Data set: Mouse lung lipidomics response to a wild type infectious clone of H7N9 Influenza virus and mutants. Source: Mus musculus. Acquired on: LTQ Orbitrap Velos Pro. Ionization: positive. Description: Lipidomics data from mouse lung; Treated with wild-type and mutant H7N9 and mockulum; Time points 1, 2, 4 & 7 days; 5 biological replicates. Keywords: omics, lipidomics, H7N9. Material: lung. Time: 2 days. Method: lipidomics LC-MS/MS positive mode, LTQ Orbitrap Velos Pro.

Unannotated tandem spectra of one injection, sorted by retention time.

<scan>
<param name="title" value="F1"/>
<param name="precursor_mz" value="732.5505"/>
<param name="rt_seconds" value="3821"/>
<mass_to_charge>183.9805 364.2677 365.3465 369.3430 392.3239 393.3248 394.2906 409.3659 420.4080 591.6239 627.6086 714.6649 715.6168</mass_to_charge>
<int>100 29 3 11 9 5 3 5 14 23 5 15 19</int>
</scan>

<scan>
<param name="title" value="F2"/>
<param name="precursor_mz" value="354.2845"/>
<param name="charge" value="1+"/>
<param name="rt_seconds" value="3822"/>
<mass_to_charge>103.0600 175.0642 266.9665 336.3460 337.2167</mass_to_charge>
<int>100 69 10 6 32</int>
</scan>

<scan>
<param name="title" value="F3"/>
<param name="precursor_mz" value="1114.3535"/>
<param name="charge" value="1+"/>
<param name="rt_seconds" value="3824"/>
<mass_to_charge>249.2212 355.9555 429.0998 461.2852 463.2615 503.1927 835.8090 836.7750 837.7944 841.7166 846.6224 891.8105 1010.3085 1038.2355 1054.8494 1055.7224 1097.0237 1097.9628</mass_to_charge>
<int>19 29 27 22 25 28 35 67 21 19 21 19 26 42 61 36 73 100</int>
</scan>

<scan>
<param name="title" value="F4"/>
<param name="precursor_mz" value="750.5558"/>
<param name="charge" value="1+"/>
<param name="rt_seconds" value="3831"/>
<mass_to_charge>146.9817 184.0731 185.0767 186.0775 327.0779 453.2185 579.3594 626.5834 705.5000</mass_to_charge>
<int>5 30 7 3 5 23 61 21 100</int>
</scan>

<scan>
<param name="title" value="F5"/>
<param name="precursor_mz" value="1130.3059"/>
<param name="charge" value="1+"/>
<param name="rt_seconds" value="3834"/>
<mass_to_charge>266.9487 280.9789 324.9767 341.0063 342.0163 343.0072 355.0573 356.0581 357.0456 371.0920 372.0806 373.0722 429.1002 430.1483 431.0883 445.1112 446.0681 447.1132</mass_to_charge>
<int>32 31 16 56 18 21 100 43 39 96 44 44 53 29 35 69 38 37</int>
</scan>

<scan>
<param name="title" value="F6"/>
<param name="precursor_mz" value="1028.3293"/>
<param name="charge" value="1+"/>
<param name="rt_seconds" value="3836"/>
<mass_to_charge>163.0602 223.0634 237.0789 238.0796 239.0755 311.0974</mass_to_charge>
<int>4 5 100 23 15 5</int>
</scan>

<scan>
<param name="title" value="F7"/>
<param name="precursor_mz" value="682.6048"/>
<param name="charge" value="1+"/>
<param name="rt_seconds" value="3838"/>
<mass_to_charge>383.3899 409.4333 411.3871 437.4045 549.5518 550.2307 577.5734 665.6505</mass_to_charge>
<int>23 64 35 31 100 5 7 12</int>
</scan>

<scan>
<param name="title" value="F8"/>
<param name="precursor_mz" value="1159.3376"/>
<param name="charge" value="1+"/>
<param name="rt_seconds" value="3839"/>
<mass_to_charge>281.0382 341.0465 355.0212 356.0844 357.0631 371.1464 373.1218 374.1382 429.0647 430.1797 445.1685 446.2303 447.1666 1098.0526 1100.9329 1101.7526 1143.0121 1144.0710</mass_to_charge>
<int>32 41 88 34 39 78 74 35 32 46 63 76 59 39 41 48 100 52</int>
</scan>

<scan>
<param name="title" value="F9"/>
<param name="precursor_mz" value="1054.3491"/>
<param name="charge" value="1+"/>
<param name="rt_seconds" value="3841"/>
<mass_to_charge>354.9991 402.3333 403.3245 430.3339 755.3749 813.7369 838.7979 974.8336 977.3865 993.0624 994.2119 995.4340 996.3716 1018.7638 1020.0326 1022.1586 1036.0804 1037.0464</mass_to_charge>
<int>100 30 70 58 35 30 25 29 62 33 57 81 27 42 24 24 85 51</int>
</scan>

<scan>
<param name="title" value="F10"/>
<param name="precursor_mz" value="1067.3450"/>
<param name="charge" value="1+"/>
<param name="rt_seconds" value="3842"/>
<mass_to_charge>417.3774 431.4627 459.4052 563.2827 651.9299 755.7408 757.5756 758.6577 786.9148 836.9249 955.5430 1007.4891 1008.4106 1009.1903 1011.7253 1021.1154 1049.0649 1050.0776</mass_to_charge>
<int>17 9 11 8 9 9 13 10 12 19 15 17 15 9 100 10 46 42</int>
</scan>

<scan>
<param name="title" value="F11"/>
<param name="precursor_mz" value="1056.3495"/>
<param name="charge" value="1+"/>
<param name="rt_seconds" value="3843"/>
<mass_to_charge>281.0479 355.1424 357.1163 431.3760 578.3002 649.6798 651.6105 711.4746 771.2130 839.1183 898.8655 938.6479 979.4930 996.0181 1038.1987 1039.1442 1047.0060 1047.7273</mass_to_charge>
<int>21 24 21 21 19 100 94 28 22 24 23 33 53 39 50 48 26 24</int>
</scan>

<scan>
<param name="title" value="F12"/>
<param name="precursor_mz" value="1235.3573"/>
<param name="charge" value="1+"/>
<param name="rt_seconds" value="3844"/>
<mass_to_charge>281.0464 429.1607 619.4295 645.4586 739.9523 764.6145 782.5332 783.7720 883.5475 890.0446 1048.0452 1162.1788 1175.9756 1185.4341 1187.2928 1201.3362 1218.3610 1219.3320</mass_to_charge>
<int>17 26 15 17 14 15 24 17 13 27 13 22 17 15 100 13 28 16</int>
</scan>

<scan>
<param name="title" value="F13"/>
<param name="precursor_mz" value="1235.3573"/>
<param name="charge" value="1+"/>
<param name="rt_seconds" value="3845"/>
<mass_to_charge>253.9402 267.2261 342.0755 355.1315 429.0968 499.2250 564.1934 632.4746 659.4425 742.8118 977.6633 1014.0243 1148.3320 1175.1176 1185.7620 1186.5837 1187.7252 1200.1486</mass_to_charge>
<int>36 25 30 43 43 27 42 27 29 27 23 29 24 100 36 90 24 49</int>
</scan>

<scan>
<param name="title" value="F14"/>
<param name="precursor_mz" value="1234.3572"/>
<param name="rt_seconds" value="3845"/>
<mass_to_charge>281.1360 355.1703 367.2061 429.1933 616.5641 627.4780 633.4451 771.6295 826.4669 1131.3793 1140.3274 1145.9000 1153.2174 1185.6038 1199.5472 1203.3542 1216.2952 1217.0254</mass_to_charge>
<int>50 36 33 35 28 30 33 38 37 43 44 30 36 70 100 38 75 40</int>
</scan>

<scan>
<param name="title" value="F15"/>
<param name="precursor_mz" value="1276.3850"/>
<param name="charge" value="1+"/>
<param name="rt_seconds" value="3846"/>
<mass_to_charge>668.4669 742.7339 785.6544 844.5648 854.6558 893.8923 956.9154 970.9918 1020.7391 1071.8367 1178.2378 1215.1898 1223.2506 1244.8572 1259.9175</mass_to_charge>
<int>64 66 43 88 45 17 71 45 68 80 41 15 83 50 100</int>
</scan>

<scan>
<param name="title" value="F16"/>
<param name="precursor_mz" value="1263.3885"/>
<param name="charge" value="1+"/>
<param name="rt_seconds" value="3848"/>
<mass_to_charge>340.9201 342.1071 355.0906 357.0760 373.2751 429.1590 430.0908 431.2738 446.2735 503.2841 947.2563 1027.0664 1133.8600 1187.3398 1192.2495 1201.4857 1246.1040 1247.1985</mass_to_charge>
<int>38 42 95 29 17 100 75 54 19 27 20 17 19 100 21 71 30 44</int>
</scan>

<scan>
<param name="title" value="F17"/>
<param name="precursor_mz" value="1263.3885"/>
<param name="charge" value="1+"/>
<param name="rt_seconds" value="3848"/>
<mass_to_charge>267.0428 281.1621 295.2820 341.0068 342.2243 355.1592 356.1289 371.1251 429.1935 430.2374 503.1693 504.2914 760.3708 998.4750 1175.1740 1178.7485 1186.5719 1200.3870</mass_to_charge>
<int>28 62 26 43 20 75 38 22 100 26 65 57 19 19 19 17 61 63</int>
</scan>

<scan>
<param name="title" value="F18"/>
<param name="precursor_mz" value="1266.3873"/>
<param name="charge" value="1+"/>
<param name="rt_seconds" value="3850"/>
<mass_to_charge>281.1696 341.1913 342.0138 355.0907 356.1768 358.1261 418.3466 429.1728 430.2704 449.1064 503.1489 505.5526 577.2556 729.7502 757.9905 911.9769 1189.3160 1203.4125</mass_to_charge>
<int>39 22 17 41 73 31 17 54 100 24 67 64 18 22 16 27 60 66</int>
</scan>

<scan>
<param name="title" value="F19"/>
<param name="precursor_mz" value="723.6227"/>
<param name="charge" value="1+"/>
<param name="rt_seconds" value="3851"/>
<mass_to_charge>364.3413 473.9691 563.4213 593.4463 599.6843 609.0916 625.6425 635.4633 661.0471 663.4683 664.5726 667.5363 668.8204 678.2570 680.7667 704.4381 705.6823 706.6497</mass_to_charge>
<int>21 10 13 11 100 19 15 12 22 19 14 17 11 19 15 13 45 41</int>
</scan>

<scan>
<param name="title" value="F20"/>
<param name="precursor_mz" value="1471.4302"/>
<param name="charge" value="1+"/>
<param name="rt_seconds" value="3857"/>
<mass_to_charge>461.0461 599.6078 779.3181 873.5580 874.4829 897.6385 899.2172 1416.7825</mass_to_charge>
<int>4 13 10 100 20 26 30 55</int>
</scan>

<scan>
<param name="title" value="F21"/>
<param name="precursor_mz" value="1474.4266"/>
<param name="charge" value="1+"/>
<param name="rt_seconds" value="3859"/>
<mass_to_charge>358.8833 599.5976 600.6761 601.5267 736.8414 855.7917 857.7024 873.6599 874.7841 875.6018 900.7123 1096.8022 1411.5880 1414.4042 1456.2798</mass_to_charge>
<int>18 12 8 41 21 5 14 100 8 78 11 9 11 17 7</int>
</scan>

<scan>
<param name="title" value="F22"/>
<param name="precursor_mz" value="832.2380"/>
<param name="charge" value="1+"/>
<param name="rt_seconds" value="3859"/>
<mass_to_charge>149.0448 167.0553 184.0731 221.0841 225.0427 239.0946 266.9989 281.0511 285.0095 299.0616 341.0178 344.9760 355.0695 359.0284 400.9844 415.0365 418.9953 429.0885</mass_to_charge>
<int>32 6 3 39 18 19 4 34 25 42 16 11 100 25 9 21 5 5</int>
</scan>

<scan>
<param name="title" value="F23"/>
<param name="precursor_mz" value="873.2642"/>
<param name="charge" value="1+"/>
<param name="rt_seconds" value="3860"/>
<mass_to_charge>184.0569 553.3665 588.7135 599.6193 616.6566 617.5724 630.6044 687.9305 690.6144 709.8867 771.4497 813.6860 814.7881 827.6036 829.7693 830.5507 854.8556 855.7821</mass_to_charge>
<int>29 15 12 28 9 10 8 11 23 9 9 100 30 15 21 13 17 28</int>
</scan>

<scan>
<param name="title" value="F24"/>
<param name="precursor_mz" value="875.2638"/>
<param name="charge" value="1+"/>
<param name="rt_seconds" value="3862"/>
<mass_to_charge>184.1052 451.5171 455.3727 463.2002 580.6305 601.6233 603.7345 619.6917 713.6371 733.7345 734.7955 735.5934 752.1575 811.8154 812.7856 831.6707 832.6683 857.8143</mass_to_charge>
<int>8 4 7 4 8 5 4 5 7 89 66 8 11 6 5 100 53 13</int>
</scan>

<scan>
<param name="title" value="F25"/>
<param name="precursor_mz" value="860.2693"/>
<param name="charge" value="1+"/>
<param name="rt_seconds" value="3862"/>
<mass_to_charge>355.0675 503.2257 652.6133 674.5944 675.6031 676.6647 677.6898 714.7103 719.6821 772.6041 773.5670 799.7885 800.6765 801.6298 815.0403 817.8265 841.7533 842.7993</mass_to_charge>
<int>27 22 16 48 43 12 22 13 10 37 31 18 43 100 13 16 67 58</int>
</scan>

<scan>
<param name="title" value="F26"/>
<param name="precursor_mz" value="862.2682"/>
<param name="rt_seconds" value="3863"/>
<mass_to_charge>356.0288 549.4497 561.5154 563.6129 590.3320 591.6456 605.7374 677.7277 727.3440 764.4666 775.7294 802.6725 803.7096 804.8512 817.1998 817.8439 843.9882 844.6583</mass_to_charge>
<int>9 9 17 12 27 14 10 33 11 11 9 96 100 9 10 19 9 27</int>
</scan>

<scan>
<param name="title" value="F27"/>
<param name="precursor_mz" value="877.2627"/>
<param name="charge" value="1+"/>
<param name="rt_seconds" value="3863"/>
<mass_to_charge>371.2648 446.1790 509.2889 595.5440 597.4854 621.4910 623.5298 734.8546 735.7050 736.6552 800.6006 817.8218 818.6371 833.6128 834.6833 858.8174 859.7744 860.7461</mass_to_charge>
<int>5 6 4 4 5 7 6 7 100 93 5 12 6 48 7 5 26 10</int>
</scan>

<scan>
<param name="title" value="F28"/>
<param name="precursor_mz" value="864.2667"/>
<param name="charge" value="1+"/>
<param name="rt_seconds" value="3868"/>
<mass_to_charge>184.0698 507.2291 562.5183 564.6354 590.7039 678.6599 679.7191 680.7822 681.7454 775.6414 800.9760 804.7551 805.6879 818.8881 836.4858 845.7114 846.9042 855.8589</mass_to_charge>
<int>5 4 4 7 4 7 15 4 13 4 7 24 100 15 4 6 11 5</int>
</scan>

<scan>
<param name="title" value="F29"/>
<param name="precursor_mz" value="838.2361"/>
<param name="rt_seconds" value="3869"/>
<mass_to_charge>281.0473 282.0453 283.0717 284.0806 285.0512 355.1040 356.1053 357.1004 358.1083 359.0927 360.0977 433.1271 506.1518 507.1728 655.7577 777.7426 778.7050 779.6390</mass_to_charge>
<int>5 5 11 5 5 11 18 40 30 27 8 4 5 7 5 8 100 55</int>
</scan>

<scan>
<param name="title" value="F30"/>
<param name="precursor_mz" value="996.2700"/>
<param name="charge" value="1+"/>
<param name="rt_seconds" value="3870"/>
<mass_to_charge>207.0285 237.0196 267.0630 280.9724 311.0616 341.0629 355.1222 371.1584 385.0878 429.0649 445.1638 459.1225 503.1418 519.1796 607.2416 681.2506 964.4159 978.0265</mass_to_charge>
<int>3 100 4 7 19 5 18 12 5 9 9 7 5 4 7 6 4 4</int>
</scan>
